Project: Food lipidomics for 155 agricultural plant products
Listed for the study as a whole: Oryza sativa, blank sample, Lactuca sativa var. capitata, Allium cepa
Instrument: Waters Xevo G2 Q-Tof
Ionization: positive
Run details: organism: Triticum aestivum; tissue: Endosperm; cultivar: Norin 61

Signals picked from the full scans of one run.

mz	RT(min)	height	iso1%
215.123	1.02	7.4e2	-
228.198	1.03	1.5e3	-
223.132	1.03	1.0e3	-
197.118	1.03	9.4e2	-
129.105	1.03	8.9e2	-
119.089	1.03	7.6e2	-
258.121	1.03	6.7e2	-
195.113	1.03	6.1e2	-
267.156	1.04	1.2e3	-
269.144	1.04	8.4e2	-
213.150	1.04	7.8e2	-
237.144	1.04	5.9e2	-
229.147	1.04	1.2e3	-
251.191	1.04	1.0e3	-
137.099	1.04	7.6e2	-
302.202	1.04	5.9e2	-
302.193	1.05	1.1e3	-
139.043	1.05	6.4e2	-
197.123	1.05	6.1e2	-
280.170	1.06	8.2e2	-
257.140	1.06	6.9e2	-
201.114	1.06	1.5e3	-
262.166	1.06	1.3e3	-
271.186	1.06	1.2e3	-
271.153	1.06	8.3e2	-
258.127	1.06	6.1e2	-
294.205	1.06	1.0e3	-
251.161	1.06	8.1e2	-
211.093	1.06	7.3e2	-
272.153	1.06	6.7e2	-
288.180	1.07	1.1e3	-
272.186	1.07	9.9e2	-
225.113	1.07	8.3e2	-
165.092	1.07	7.9e2	-
179.111	1.07	6.7e2	-
293.211	1.07	6.0e2	-
276.182	1.07	6.0e2	-
257.212	1.07	9.2e2	-
265.140	1.07	7.6e2	-
199.136	1.07	6.1e2	-
255.197	1.08	8.7e2	-
193.125	1.08	7.3e2	-
253.179	1.08	1.0e3	-
293.135	1.08	6.4e2	-
225.112	1.09	1.2e3	-
274.202	1.09	6.4e2	-
267.121	1.09	5.8e2	-
213.113	1.09	1.3e3	-
141.092	1.09	1.0e3	-
391.281	1.09	9.0e2	-
167.108	1.09	1.3e3	-
187.099	1.09	7.7e2	-
171.103	1.10	1.3e3	-
195.140	1.10	8.6e2	-
285.172	1.10	6.1e2	-
391.287	1.10	6.0e2	-
167.070	1.10	5.9e2	-
245.145	1.10	1.0e3	-
215.125	1.10	8.7e2	-
257.136	1.10	6.9e2	-
197.154	1.10	6.4e2	-
255.125	1.10	6.2e2	-
269.250	1.11	1.3e3	-
241.146	1.11	8.9e2	-
151.098	1.11	8.5e2	-
257.141	1.11	7.2e2	-
139.075	1.11	6.5e2	-
209.119	1.12	1.2e3	-
288.182	1.12	1.1e3	-
269.176	1.12	1.0e3	-
113.060	1.12	9.6e2	-
129.101	1.12	8.7e2	-
229.109	1.12	7.9e2	-
280.162	1.12	7.9e2	-
218.142	1.12	7.1e2	-
130.160	1.12	6.5e2	-
251.131	1.12	6.3e2	-
199.096	1.12	7.4e2	-
237.150	1.12	7.2e2	-
211.092	1.12	6.1e2	-
143.074	1.12	6.0e2	-
139.077	1.12	1.1e3	-
127.077	1.12	7.0e2	-
205.090	1.13	1.5e3	21
188.959	1.13	1.2e3	-
213.144	1.13	1.0e3	-
171.066	1.13	6.4e2	-
244.158	1.13	9.5e2	-
197.157	1.13	8.3e2	-
283.155	1.13	6.5e2	-
137.096	1.14	1.2e3	-
274.165	1.14	1.7e3	-
235.131	1.14	1.2e3	-
225.154	1.14	7.0e2	-
285.169	1.14	5.9e2	-
318.191	1.15	7.1e2	-
130.160	1.15	6.6e2	-
187.090	1.15	6.2e2	-
245.141	1.15	1.0e3	-
169.124	1.15	7.9e2	-
195.125	1.15	7.4e2	-
288.186	1.16	8.5e2	-
157.087	1.16	1.5e3	-
260.153	1.16	1.2e3	-
190.962	1.16	1.1e3	-
213.149	1.16	9.6e2	-
280.159	1.16	6.7e2	-
171.149	1.16	1.1e3	-
185.119	1.17	1.3e3	-
267.130	1.17	1.1e3	-
304.172	1.17	8.7e2	-
205.087	1.17	1.7e3	-
185.113	1.17	1.2e3	-
181.123	1.17	7.7e2	-
255.203	1.17	7.0e2	-
227.203	1.18	1.2e3	-
255.157	1.18	1.0e3	-
201.115	1.18	8.2e2	-
199.129	1.18	7.9e2	-
185.082	1.18	7.5e2	-
251.164	1.18	6.3e2	-
197.122	1.19	1.2e3	16
239.129	1.19	1.1e3	-
255.194	1.19	7.7e2	-
283.160	1.19	7.5e2	-
195.144	1.19	7.1e2	-
318.188	1.19	6.3e2	-
269.175	1.19	5.9e2	-
311.184	1.19	5.8e2	-
197.118	1.19	1.1e3	17
251.126	1.19	7.2e2	-
211.103	1.19	6.9e2	-
246.171	1.20	1.2e3	-
239.165	1.20	1.1e3	-
171.134	1.20	6.6e2	-
182.189	1.20	5.9e2	-
171.153	1.20	1.1e3	-
244.153	1.20	9.5e2	-
277.218	1.20	8.0e2	-
237.177	1.21	7.4e2	-
187.101	1.21	7.0e2	-
234.135	1.21	6.2e2	-
205.091	1.21	1.4e3	-
260.152	1.21	1.0e3	-
243.122	1.21	5.9e2	-
269.251	1.22	1.3e3	-
267.161	1.22	1.1e3	-
271.154	1.22	1.1e3	-
251.186	1.22	1.1e3	-
269.139	1.22	8.2e2	-
199.172	1.22	7.0e2	-
139.115	1.22	5.9e2	-
253.151	1.22	1.1e3	-
311.298	1.22	7.1e2	-
311.181	1.22	6.4e2	-
295.193	1.22	6.4e2	-
213.150	1.23	9.8e2	-
253.181	1.23	8.6e2	-
179.108	1.23	7.4e2	-
215.128	1.23	5.8e2	-
155.108	1.23	1.4e3	-
197.155	1.23	8.6e2	-
211.094	1.23	7.1e2	-
257.210	1.23	5.9e2	-
391.285	1.23	7.3e2	-
193.121	1.23	7.2e2	-
256.156	1.24	7.6e2	-
213.146	1.24	6.0e2	-
199.094	1.24	5.9e2	-
211.170	1.24	5.9e2	-
239.162	1.24	1.2e3	-
239.131	1.24	1.1e3	-
188.959	1.25	1.4e3	-
267.142	1.25	1.3e3	-
137.096	1.25	9.5e2	-
150.029	1.25	7.8e2	-
195.141	1.25	7.0e2	-
255.201	1.25	6.4e2	-
201.114	1.25	1.3e3	-
317.287	1.25	1.3e3	-
255.193	1.25	9.7e2	-
245.137	1.25	9.5e2	-
213.185	1.26	7.5e2	-
139.053	1.26	7.4e2	-
183.140	1.26	7.1e2	-
241.177	1.26	6.7e2	-
171.149	1.26	9.1e2	-
129.103	1.26	1.2e3	-
237.148	1.26	1.0e3	-
244.157	1.26	1.0e3	-
139.044	1.26	9.5e2	-
199.133	1.27	8.7e2	-
195.101	1.27	5.8e2	-
297.175	1.27	8.0e2	-
181.125	1.27	6.7e2	-
134.119	1.27	6.3e2	-
209.112	1.28	8.6e2	-
304.173	1.28	8.3e2	-
251.131	1.28	7.6e2	-
187.099	1.28	7.1e2	-
